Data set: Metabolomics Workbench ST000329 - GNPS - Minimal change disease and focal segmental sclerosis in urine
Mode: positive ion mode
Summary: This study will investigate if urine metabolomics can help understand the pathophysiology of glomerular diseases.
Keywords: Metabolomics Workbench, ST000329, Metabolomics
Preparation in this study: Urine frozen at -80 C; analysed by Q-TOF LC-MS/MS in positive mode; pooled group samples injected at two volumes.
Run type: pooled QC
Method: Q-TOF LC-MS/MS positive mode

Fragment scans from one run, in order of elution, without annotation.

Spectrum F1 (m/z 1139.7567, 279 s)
ProductMz: 219.1685, 527.2855, 563.2307, 619.2880, 675.3449, 676.3492, 729.2852, 730.2886, 731.4130, 732.4090, 785.3433, 786.3450, 787.4871, 841.4136, 842.4133, 843.5375, 897.4876, 898.4865, 899.4803, 953.5391, 1009.5645, 1139.7521
height: 19, 26, 133, 102, 118, 47, 160, 51, 105, 66, 91, 50, 42, 161, 91, 27, 43, 42, 20, 36, 20, 1000

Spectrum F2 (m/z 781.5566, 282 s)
ProductMz: 86.0944, 86.1181, 184.0719, 184.2316, 185.0756, 186.1064, 781.5531
height: 32, 11, 1000, 13, 179, 11, 274

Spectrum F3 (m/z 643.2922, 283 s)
ProductMz: 44.9512, 47.0581, 61.9104, 133.0477, 143.9356, 205.8371, 207.8364, 234.1429, 240.7816, 250.9963, 257.1852, 281.1258, 310.3506, 327.1058, 379.0049, 459.1339, 511.3875, 537.7772, 552.6650, 556.4119, 586.2866, 643.2943
height: 38, 40, 52, 38, 42, 39, 39, 39, 50, 37, 43, 47, 39, 116, 49, 43, 39, 39, 52, 39, 39, 1000

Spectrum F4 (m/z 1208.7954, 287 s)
ProductMz: 257.1508, 258.1509, 259.1630, 527.2945, 687.2812, 727.3966, 783.4415, 799.4091, 837.3878, 839.4760, 893.4438, 895.5865, 897.5781, 899.6084, 949.5077, 950.5273, 1005.3323, 1005.5736, 1061.6105, 1097.6089, 1153.7292, 1177.1721
height: 1000, 205, 416, 107, 115, 363, 329, 224, 163, 212, 709, 175, 127, 148, 737, 123, 123, 1000, 225, 140, 285, 137

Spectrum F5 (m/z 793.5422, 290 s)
ProductMz: 64.8833, 86.0931, 156.0361, 184.0651, 323.2393, 339.2757, 383.3447, 472.6976, 542.4897, 544.8871, 666.4825, 667.4587, 725.5532, 725.7179, 725.7770, 725.9960, 726.0432, 726.5512, 727.1342, 727.7675, 731.8019, 735.4119
height: 22, 51, 17, 23, 29, 15, 13, 29, 56, 13, 365, 16, 1000, 48, 30, 13, 14, 118, 18, 13, 17, 18

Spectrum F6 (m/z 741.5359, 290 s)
ProductMz: 86.0980, 162.9510, 184.0741, 185.0854, 188.1597, 217.9262, 219.2262, 309.2756, 313.1465, 390.0310, 442.3202, 558.4568, 558.6349, 559.0543, 600.5297, 636.2994, 679.4211, 682.4500, 682.6816, 683.4531, 685.2216, 719.8290
height: 183, 200, 1000, 55, 53, 65, 59, 69, 105, 76, 50, 280, 55, 63, 55, 54, 57, 825, 54, 88, 69, 51

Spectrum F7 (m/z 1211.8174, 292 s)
ProductMz: 259.1673, 260.1802, 619.2917, 730.4097, 731.4093, 747.4244, 783.3399, 786.4585, 841.5103, 895.4557, 896.4578, 897.5810, 898.6115, 951.5225, 952.5214, 1007.5810, 1008.5873, 1063.6376, 1064.6472, 1119.7015, 1120.7158, 1176.7981
height: 1000, 139, 32, 31, 31, 31, 37, 49, 28, 62, 65, 35, 44, 34, 73, 118, 144, 93, 192, 52, 180, 69

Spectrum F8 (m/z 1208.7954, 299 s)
ProductMz: 257.1506, 259.1676, 259.2491, 275.1605, 501.1588, 595.7245, 743.3436, 799.3975, 837.3835, 841.5134, 893.4275, 895.5649, 897.5811, 949.5032, 967.5057, 1005.5554, 1023.5934, 1061.6356, 1079.6376, 1117.6852, 1117.7981, 1173.7512
height: 50, 1000, 66, 56, 62, 49, 74, 101, 121, 103, 69, 61, 83, 128, 124, 78, 93, 209, 83, 271, 67, 78

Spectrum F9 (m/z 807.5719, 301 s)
ProductMz: 86.0954, 124.9912, 184.0722, 184.1365, 184.2339, 185.0746, 185.1329, 186.0712, 186.2351, 205.0712, 236.8848, 299.0079, 304.8548, 497.3260, 528.3309, 623.4679, 624.4814, 747.4668, 748.4878, 807.5673
height: 57, 11, 1000, 77, 13, 182, 17, 20, 13, 12, 16, 12, 11, 17, 18, 14, 15, 15, 31, 452

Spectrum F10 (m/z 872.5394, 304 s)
ProductMz: 45.9651, 86.0967, 235.8889, 599.5049, 621.4879, 621.6190, 745.4839, 746.4767, 804.5509, 804.8096, 804.8922, 805.1349, 805.4086, 805.5460, 805.6326, 805.7144, 805.8331, 806.0034, 806.9482, 872.5396
height: 14, 50, 14, 18, 42, 10, 126, 19, 1000, 30, 20, 11, 19, 108, 24, 12, 13, 10, 11, 31

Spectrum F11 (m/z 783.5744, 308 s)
ProductMz: 86.0938, 124.9994, 184.0734, 184.2005, 185.0811, 185.1229, 347.2205, 783.5760
height: 31, 16, 1000, 21, 104, 13, 15, 356

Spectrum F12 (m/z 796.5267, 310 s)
ProductMz: 71.0768, 100.0740, 110.8561, 162.9519, 209.1059, 254.2276, 328.1002, 373.6796, 469.6566, 497.5545, 588.7939, 613.4709, 737.4525, 737.5534, 738.4536, 739.0827, 740.5624, 772.5538, 774.8444, 780.5273, 783.1609, 796.5308
height: 35, 31, 64, 132, 28, 31, 28, 46, 53, 32, 29, 65, 1000, 108, 37, 30, 28, 49, 28, 41, 33, 747

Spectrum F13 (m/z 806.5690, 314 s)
ProductMz: 71.1007, 86.0951, 95.0866, 146.9827, 184.0708, 205.2027, 465.2341, 469.3068, 601.5131, 623.5024, 623.7278, 624.4951, 691.2357, 746.5046, 747.4962, 747.6395, 747.7463, 748.4960, 772.2063, 778.1142, 781.5524, 806.5685
height: 9, 24, 12, 31, 29, 14, 19, 10, 48, 169, 17, 17, 9, 14, 307, 23, 12, 34, 12, 12, 16, 1000

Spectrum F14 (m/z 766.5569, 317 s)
ProductMz: 93.0711, 117.0340, 184.0727, 184.1986, 184.2352, 185.0759, 310.9666, 337.2777, 339.2840, 339.3254, 526.3221, 625.5159, 625.6810, 626.5204
height: 15, 14, 1000, 29, 18, 29, 13, 15, 36, 10, 31, 296, 14, 25

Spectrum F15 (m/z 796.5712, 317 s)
ProductMz: 83.9362, 86.1006, 125.0070, 162.9553, 184.0729, 184.1953, 184.8905, 330.8312, 444.6775, 527.6891, 548.2050, 560.4720, 680.7787, 704.3207, 737.4610, 737.5413, 738.2515, 739.5805, 748.5040, 778.4745, 785.5604, 796.5786
height: 11, 47, 22, 38, 1000, 22, 16, 21, 13, 11, 24, 12, 11, 13, 145, 34, 12, 11, 15, 11, 13, 553

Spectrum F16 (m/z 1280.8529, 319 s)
ProductMz: 107.0475, 259.1634, 315.1933, 347.2287, 616.3296, 667.3608, 817.4589, 899.6333, 900.6042, 927.4457, 929.5612, 951.4949, 983.5129, 1007.5536, 1039.5717, 1040.5757, 1046.2949, 1064.6663, 1095.6279, 1096.6260, 1102.9620, 1119.6545
height: 428, 240, 432, 507, 219, 575, 396, 171, 218, 521, 263, 287, 757, 260, 1000, 341, 301, 255, 239, 378, 162, 189

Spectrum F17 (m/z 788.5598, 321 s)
ProductMz: 61.0838, 86.0936, 87.0976, 98.9861, 146.9942, 184.0753, 186.0716, 186.1108, 187.0787, 287.2327, 294.2493, 341.3019, 397.4760, 583.4923, 603.5387, 605.4999, 606.5185, 625.5067, 729.4830, 729.7344, 736.5091, 788.5603
height: 49, 197, 74, 24, 35, 183, 60, 25, 32, 30, 27, 25, 23, 42, 198, 141, 26, 24, 493, 24, 26, 1000

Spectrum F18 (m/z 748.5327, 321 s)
ProductMz: 44.0490, 67.0570, 69.0301, 79.0617, 93.0692, 109.1144, 129.0531, 135.1182, 145.1044, 175.1446, 184.0714, 184.1153, 185.0790, 185.1237, 266.2845, 311.2468, 364.2564, 385.2733, 386.2800, 387.4184, 589.4963, 607.4986
height: 73, 44, 52, 36, 48, 49, 47, 85, 128, 54, 644, 107, 95, 57, 77, 39, 276, 1000, 46, 46, 35, 81

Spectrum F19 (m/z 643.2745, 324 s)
ProductMz: 42.9137, 122.9817, 133.9832, 168.9922, 173.2237, 223.2590, 262.8167, 263.1152, 290.0176, 299.7135, 306.9167, 325.9301, 335.3381, 338.0286, 472.7487, 474.8245, 476.7538, 477.9084, 495.8239, 551.8695, 592.4514
height: 678, 662, 1000, 630, 642, 861, 834, 750, 630, 632, 696, 631, 717, 763, 635, 674, 630, 630, 641, 663, 631

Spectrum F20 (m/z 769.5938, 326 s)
ProductMz: 184.0726, 185.0767, 769.5877
height: 1000, 104, 289

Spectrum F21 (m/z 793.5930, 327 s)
ProductMz: 85.0830, 86.0977, 184.0730, 184.1611, 184.1873, 185.0782, 441.2405, 652.5561, 657.8946, 721.4994, 722.4973, 725.5445, 734.5111, 735.4947, 735.5397, 793.5886
height: 12, 15, 1000, 24, 24, 27, 15, 14, 10, 11, 12, 17, 11, 13, 11, 183

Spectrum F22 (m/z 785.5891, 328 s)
ProductMz: 86.0980, 89.0584, 184.0728, 184.1375, 184.2021, 185.0744, 260.7728, 309.2711, 326.2905, 478.3216, 600.4821, 653.4515, 781.5740, 785.5920
height: 18, 11, 1000, 53, 23, 146, 11, 11, 13, 15, 27, 12, 11, 307

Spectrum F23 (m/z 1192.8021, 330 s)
ProductMz: 259.1687, 259.3121, 260.1731, 745.3773, 787.4656, 801.4185, 841.5261, 897.5822, 899.5999, 951.5190, 989.5648, 990.5698, 1007.5836, 1008.6019, 1045.6344, 1063.6489, 1063.8423, 1064.6466, 1101.7004, 1119.7125, 1175.7705, 1192.8027
height: 1000, 22, 29, 17, 24, 19, 25, 28, 23, 22, 19, 16, 192, 22, 42, 205, 14, 35, 30, 132, 35, 140

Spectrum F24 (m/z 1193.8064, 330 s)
ProductMz: 259.1692, 259.3167, 260.1714, 840.4073, 842.5163, 897.5771, 898.5753, 899.6023, 900.5981, 952.5274, 990.5872, 1007.5898, 1008.5798, 1046.6265, 1063.6564, 1064.6487, 1065.6516, 1101.6885, 1119.7041, 1120.7206, 1176.7827, 1193.8138
height: 1000, 23, 161, 13, 14, 18, 18, 20, 26, 22, 15, 40, 94, 20, 67, 155, 19, 12, 16, 62, 27, 77

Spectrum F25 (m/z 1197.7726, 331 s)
ProductMz: 563.2306, 564.2247, 565.2291, 619.2943, 620.2883, 621.2998, 676.3485, 677.3612, 729.2672, 730.2888, 731.2981, 732.4178, 733.4138, 786.3517, 787.3578, 789.4852, 842.4017, 843.4185, 898.4829, 899.4853, 900.4794, 955.5438
height: 566, 592, 416, 243, 335, 308, 493, 466, 339, 675, 354, 603, 1000, 363, 543, 296, 596, 774, 360, 591, 322, 328

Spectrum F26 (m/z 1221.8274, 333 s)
ProductMz: 45.0468, 124.0548, 148.8147, 161.1343, 261.7852, 303.3544, 347.9763, 373.3458, 375.2940, 391.9409, 397.7170, 407.9095, 426.2897, 438.1479, 525.7924, 613.9078, 865.4288, 916.1193, 944.7136, 967.6783, 1105.1112, 1127.9720
height: 1000, 75, 87, 79, 82, 77, 73, 76, 75, 73, 96, 73, 89, 80, 115, 73, 82, 77, 105, 84, 126, 78

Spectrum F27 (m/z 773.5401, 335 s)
ProductMz: 44.0461, 85.0978, 86.0977, 184.0722, 185.0786, 195.0017, 195.1792, 195.9992, 447.2355, 503.2662, 518.0748, 566.7640, 579.0574, 579.5321, 601.5149, 602.7023, 768.0768, 773.5318
height: 14, 11, 21, 177, 28, 1000, 12, 16, 14, 15, 13, 10, 19, 154, 61, 11, 12, 800

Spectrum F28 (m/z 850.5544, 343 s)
ProductMz: 86.0967, 146.9763, 164.9533, 401.9779, 405.1862, 498.5070, 577.5292, 599.5108, 612.2900, 723.4921, 781.9150, 782.5658, 782.9080, 782.9703, 783.1179, 783.5800, 783.9877, 784.2396, 790.4724, 791.4916, 804.4422, 850.5538
height: 28, 28, 25, 18, 25, 25, 46, 30, 22, 189, 18, 1000, 20, 22, 18, 26, 18, 19, 25, 37, 24, 166

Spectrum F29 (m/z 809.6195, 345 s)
ProductMz: 86.0999, 184.0728, 184.1971, 184.2342, 626.5315, 750.5087
height: 14, 1000, 23, 11, 17, 34

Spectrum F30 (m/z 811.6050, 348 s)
ProductMz: 60.0824, 80.9774, 86.0929, 125.0031, 184.0728, 184.1633, 184.2272, 185.0717, 811.5947
height: 13, 12, 40, 14, 1000, 31, 12, 117, 407
